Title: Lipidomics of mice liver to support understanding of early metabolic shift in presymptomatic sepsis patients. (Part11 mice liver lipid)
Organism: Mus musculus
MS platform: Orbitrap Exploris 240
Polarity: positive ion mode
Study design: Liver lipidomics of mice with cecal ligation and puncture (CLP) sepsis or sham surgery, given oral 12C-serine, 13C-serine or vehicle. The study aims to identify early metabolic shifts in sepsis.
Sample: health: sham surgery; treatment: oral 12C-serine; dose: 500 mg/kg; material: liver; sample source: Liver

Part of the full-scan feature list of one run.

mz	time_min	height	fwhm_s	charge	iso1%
291.163	0.54	1.3e6	3	2	30
243.183	0.55	1.1e7	3	2	31
485.358	0.55	8.1e6	3	1	30
319.223	0.55	1.7e6	3	1	17
384.772	0.56	5.5e6	3	2	49
302.196	0.56	1.5e6	3	1	12
202.180	0.58	1.9e7	3	1	12
265.112	0.58	1.3e6	3	-	-
316.212	0.59	3.2e7	3	1	17
300.217	0.59	3.9e6	3	-	-
230.175	0.59	2.8e6	3	-	-
599.390	0.60	1.2e7	3	1	37
279.116	0.60	1.1e7	3	-	-
300.199	0.60	6.3e6	3	-	-
460.253	0.60	1.4e6	2	-	-
221.111	0.61	4.1e8	3	1	12
430.367	0.61	3.1e6	3	-	-
513.353	0.61	3.1e6	3	-	-
238.099	0.62	1.5e9	4	1	14
207.057	0.62	7.2e7	3	1	16
220.089	0.62	4.4e7	3	1	12
202.078	0.62	3.8e7	3	1	11
203.086	0.62	7.6e6	3	-	-
441.788	0.62	3.4e6	3	-	-
240.113	0.62	3.1e6	3	-	-
240.080	0.63	3.1e6	3	-	-
430.243	0.64	1.3e7	4	-	-
224.084	0.64	7.5e6	3	-	-
444.384	0.64	3.2e6	3	-	-
446.399	0.64	1.7e6	3	-	-
227.450	0.64	1.5e6	5	-	-
254.094	0.65	2.0e6	5	-	-
375.210	0.66	2.9e6	3	-	-
344.207	0.67	3.4e6	3	1	17
713.422	0.70	4.6e6	4	1	44
357.215	0.70	1.3e6	3	2	49
205.079	0.71	3.7e7	3	1	11
471.073	0.71	4.0e6	2	-	-
267.001	0.71	3.5e6	3	-	-
268.999	0.71	1.6e6	3	-	-
